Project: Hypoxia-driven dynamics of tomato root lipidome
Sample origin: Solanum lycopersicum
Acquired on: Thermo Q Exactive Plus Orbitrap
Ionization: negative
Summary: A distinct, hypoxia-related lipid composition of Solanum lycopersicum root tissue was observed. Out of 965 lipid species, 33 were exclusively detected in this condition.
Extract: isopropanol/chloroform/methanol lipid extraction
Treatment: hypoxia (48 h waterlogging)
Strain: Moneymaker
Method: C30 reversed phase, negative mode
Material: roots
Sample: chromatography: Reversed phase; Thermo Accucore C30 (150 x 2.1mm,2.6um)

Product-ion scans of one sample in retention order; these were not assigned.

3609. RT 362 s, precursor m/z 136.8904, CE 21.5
<MZ>93.033 136.891</MZ>
<height>8 100</height>

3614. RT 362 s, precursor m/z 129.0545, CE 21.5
<MZ>50.984 65.052 85.028 96.040 99.924 101.023 129.055</MZ>
<height>16 16 43 15 100 18 21</height>

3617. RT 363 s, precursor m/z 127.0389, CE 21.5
<MZ>52.061 72.053 83.049</MZ>
<height>42 42 100</height>

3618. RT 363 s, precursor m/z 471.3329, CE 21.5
<MZ>51.002 79.021 97.064 99.854 141.054 159.065 170.100 174.955 215.093 233.103 255.233 313.139 389.337 408.074 471.333</MZ>
<height>9 10 69 8 21 33 11 10 59 50 79 11 10 11 100</height>

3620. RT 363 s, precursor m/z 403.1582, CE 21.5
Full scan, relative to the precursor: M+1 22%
<MZ>109.071 115.919 229.062 255.103 284.782 395.916 403.158</MZ>
<height>3 3 3 3 5 3 100</height>

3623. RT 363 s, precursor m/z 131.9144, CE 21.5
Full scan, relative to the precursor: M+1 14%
<MZ>99.924 100.932 115.919</MZ>
<height>9 7 100</height>

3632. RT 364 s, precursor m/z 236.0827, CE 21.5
<MZ>70.940 87.924 90.974 91.930 97.928 103.919 112.984 174.009 176.024 178.040 190.927 210.827 213.196 236.082</MZ>
<height>59 13 10 22 9 37 9 24 70 100 19 10 11 27</height>

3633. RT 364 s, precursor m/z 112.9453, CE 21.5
<MZ>68.994 70.995</MZ>
<height>100 1</height>

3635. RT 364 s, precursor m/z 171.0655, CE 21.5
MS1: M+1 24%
<MZ>50.948 53.924 111.080 127.075 127.112 171.065</MZ>
<height>9 8 9 100 21 39</height>

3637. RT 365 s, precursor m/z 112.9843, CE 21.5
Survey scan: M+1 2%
<MZ>59.049 68.994 112.984</MZ>
<height>1 100 10</height>

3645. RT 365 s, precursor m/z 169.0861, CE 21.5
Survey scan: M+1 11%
<MZ>69.049 71.049 90.989 97.064 108.124 125.060 125.096 157.191 169.086</MZ>
<height>4 7 4 4 4 10 100 4 42</height>

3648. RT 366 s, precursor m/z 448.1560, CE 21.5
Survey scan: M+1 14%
<MZ>70.882 70.886 99.925 99.931 100.932 115.919 144.922 148.954 266.064 308.772 403.158 434.267</MZ>
<height>63 31 77 13 20 37 43 12 13 15 100 13</height>

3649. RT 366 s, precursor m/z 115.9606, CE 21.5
<MZ>70.444 99.924 115.957</MZ>
<height>14 100 5</height>

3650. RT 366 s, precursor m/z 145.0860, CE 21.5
<MZ>83.049 86.954 99.924 100.932 101.059 101.932 115.919 116.920 116.927 132.922</MZ>
<height>2 1 7 77 2 8 100 10 4 1</height>

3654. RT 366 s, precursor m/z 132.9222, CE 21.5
<MZ>100.932 115.919 116.920 132.922</MZ>
<height>8 100 4 18</height>

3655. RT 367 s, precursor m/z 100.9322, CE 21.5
<MZ>99.924 100.925 100.932 100.965</MZ>
<height>27 26 100 1</height>

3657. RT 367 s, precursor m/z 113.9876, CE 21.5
<MZ>53.022 59.049 68.994 69.998 97.930 113.988</MZ>
<height>4 4 100 76 64 11</height>

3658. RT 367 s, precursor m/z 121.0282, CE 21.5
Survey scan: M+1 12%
<MZ>70.936 70.940 94.028 100.977 121.028</MZ>
<height>11 6 6 2 100</height>

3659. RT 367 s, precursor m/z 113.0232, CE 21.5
<MZ>68.994 70.564</MZ>
<height>100 1</height>

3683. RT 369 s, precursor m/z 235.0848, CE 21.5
<MZ>103.919 134.026 139.836 144.879 145.016 146.959 176.023 190.928</MZ>
<height>96 32 30 30 100 90 31 32</height>

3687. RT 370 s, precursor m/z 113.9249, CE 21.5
<MZ>68.994 69.998 97.930 113.925</MZ>
<height>17 16 12 100</height>

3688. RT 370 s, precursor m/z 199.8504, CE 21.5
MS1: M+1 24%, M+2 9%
<MZ>99.924 155.107 155.892 199.850</MZ>
<height>6 1 1 100</height>

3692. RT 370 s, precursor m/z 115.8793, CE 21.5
<MZ>70.253 99.924</MZ>
<height>11 100</height>

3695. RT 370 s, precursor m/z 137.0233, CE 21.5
<MZ>93.033 99.925 137.023</MZ>
<height>77 20 100</height>

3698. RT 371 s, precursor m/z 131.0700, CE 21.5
<MZ>85.064 87.044 98.937 99.924 113.925 131.070</MZ>
<height>5 17 4 43 100 14</height>

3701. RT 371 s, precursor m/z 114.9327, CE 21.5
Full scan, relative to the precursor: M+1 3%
<MZ>68.994 71.013 71.049 92.963 97.930 99.924 114.933</MZ>
<height>9 1 2 1 10 64 100</height>

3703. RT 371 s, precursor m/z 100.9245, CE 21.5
<MZ>99.924 100.902 100.925 100.932 100.966</MZ>
<height>31 1 31 100 1</height>

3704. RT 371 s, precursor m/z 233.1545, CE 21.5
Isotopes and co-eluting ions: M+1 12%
<MZ>67.925 83.049 174.082 188.943 233.154</MZ>
<height>1 2 1 1 100</height>

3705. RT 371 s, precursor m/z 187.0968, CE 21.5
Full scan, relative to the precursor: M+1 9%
<MZ>68.990 97.930 99.924 113.925 115.919 125.060 125.096 126.099 142.897 143.070 143.107 143.897 158.892 159.893 169.086 187.097</MZ>
<height>1 1 1 2 1 1 45 2 2 1 1 3 4 4 2 100</height>

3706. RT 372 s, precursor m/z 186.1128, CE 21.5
<MZ>71.057 71.061 86.867 99.924 103.107 125.096 139.889 142.897 158.892 186.113</MZ>
<height>3 7 2 4 2 69 2 5 9 100</height>

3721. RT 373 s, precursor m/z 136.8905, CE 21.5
<MZ>65.974 68.905 93.033 93.044 99.925 124.897 136.891</MZ>
<height>1 1 7 1 2 1 100</height>

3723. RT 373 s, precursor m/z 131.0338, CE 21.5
<MZ>78.968 85.064 87.044 98.938 99.924 110.137 113.925 131.034</MZ>
<height>4 10 24 8 43 3 100 10</height>

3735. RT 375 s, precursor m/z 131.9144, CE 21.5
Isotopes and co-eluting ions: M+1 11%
<MZ>99.924 100.932 115.919</MZ>
<height>6 7 100</height>

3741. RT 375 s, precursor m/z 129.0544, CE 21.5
<MZ>51.994 58.057 70.079 84.937 84.983 85.028 99.924 101.023 129.055</MZ>
<height>8 9 100 11 18 24 51 15 21</height>

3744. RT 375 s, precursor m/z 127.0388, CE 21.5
<MZ>70.585 83.049</MZ>
<height>100 26</height>

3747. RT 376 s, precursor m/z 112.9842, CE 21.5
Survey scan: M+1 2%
<MZ>68.994 112.984</MZ>
<height>100 10</height>

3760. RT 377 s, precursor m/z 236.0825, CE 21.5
<MZ>87.923 90.932 91.930 97.973 103.919 174.009 176.024 178.040 236.084</MZ>
<height>15 10 20 10 28 32 86 100 23</height>

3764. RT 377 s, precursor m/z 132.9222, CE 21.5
<MZ>100.932 115.919 116.919 132.922</MZ>
<height>9 100 5 19</height>

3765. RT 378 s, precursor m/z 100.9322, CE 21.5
<MZ>70.920 100.932</MZ>
<height>2 100</height>

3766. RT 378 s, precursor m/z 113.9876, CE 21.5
<MZ>68.994 69.998 70.028 97.930 113.988</MZ>
<height>100 76 5 62 18</height>

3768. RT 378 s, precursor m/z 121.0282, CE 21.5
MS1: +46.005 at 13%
<MZ>71.025 71.029 86.062 94.028 101.050 121.028</MZ>
<height>4 8 2 4 2 100</height>

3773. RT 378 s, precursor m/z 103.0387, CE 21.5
<MZ>57.033 59.049 99.924 100.924 103.038</MZ>
<height>77 13 20 100 37</height>

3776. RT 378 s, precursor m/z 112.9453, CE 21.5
<MZ>68.994</MZ>
<height>100</height>

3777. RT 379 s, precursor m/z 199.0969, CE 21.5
<MZ>53.004 63.068 83.048 96.925 97.930 99.924 110.942 152.915 155.107 156.894 166.890 183.855 199.097</MZ>
<height>21 20 23 67 35 53 60 52 79 50 24 23 100</height>

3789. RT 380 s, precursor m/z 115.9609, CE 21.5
<MZ>99.924</MZ>
<height>100</height>

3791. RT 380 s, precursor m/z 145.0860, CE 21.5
<MZ>71.062 83.049 95.086 99.924 100.932 101.060 101.932 115.919 116.919 116.927 145.085</MZ>
<height>6 2 1 7 84 2 8 100 10 4 2</height>

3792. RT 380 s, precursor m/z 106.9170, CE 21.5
<MZ>51.287 66.629 71.201 71.206 71.209 89.924 106.917</MZ>
<height>18 17 31 43 43 44 100</height>

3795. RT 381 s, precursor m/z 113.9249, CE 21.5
<MZ>68.994 69.998 76.052 97.930 113.925</MZ>
<height>17 15 1 11 100</height>

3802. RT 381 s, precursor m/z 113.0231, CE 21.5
<MZ>68.994</MZ>
<height>100</height>

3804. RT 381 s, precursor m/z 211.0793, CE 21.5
<MZ>116.928 167.107 178.857 211.079</MZ>
<height>30 14 7 100</height>

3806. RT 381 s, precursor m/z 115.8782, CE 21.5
<MZ>70.191 99.924</MZ>
<height>17 100</height>

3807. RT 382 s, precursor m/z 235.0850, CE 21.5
<MZ>65.946 70.042 90.932 102.932 103.919 106.927 120.985 124.149 128.984 144.883 145.016 146.959 173.011 199.850</MZ>
<height>28 25 66 27 59 34 23 25 33 31 100 64 41 62</height>

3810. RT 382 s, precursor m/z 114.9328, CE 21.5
<MZ>68.994 83.929 97.930 99.924 114.933</MZ>
<height>6 1 10 76 100</height>

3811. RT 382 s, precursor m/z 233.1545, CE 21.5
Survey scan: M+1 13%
<MZ>81.993 83.048 111.007 186.945 188.942 229.958 233.154</MZ>
<height>1 2 1 1 1 1 100</height>

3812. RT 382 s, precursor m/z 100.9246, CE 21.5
<MZ>99.924 100.897 100.925 100.932 100.965</MZ>
<height>32 1 31 100 1</height>

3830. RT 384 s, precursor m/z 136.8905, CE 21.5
<MZ>58.900 66.973 70.992 93.033 93.972 136.891</MZ>
<height>2 1 1 7 1 100</height>

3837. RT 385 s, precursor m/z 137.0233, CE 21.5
<MZ>71.037 93.033 95.873 137.023</MZ>
<height>17 100 15 85</height>

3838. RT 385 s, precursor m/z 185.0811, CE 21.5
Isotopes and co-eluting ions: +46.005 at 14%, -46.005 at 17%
<MZ>99.924 123.080 125.096 138.890 140.899 141.091 156.894 185.081</MZ>
<height>19 15 27 13 67 100 94 88</height>

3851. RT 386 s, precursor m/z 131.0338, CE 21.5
<MZ>85.065 87.044 98.938 99.924 113.925 131.034</MZ>
<height>13 20 9 33 100 11</height>

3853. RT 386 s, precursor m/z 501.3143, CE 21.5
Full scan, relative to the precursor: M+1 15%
<MZ>71.983 78.910 143.101 177.165 255.019 258.282 281.205 287.060 501.314</MZ>
<height>2 2 3 3 3 2 3 3 100</height>
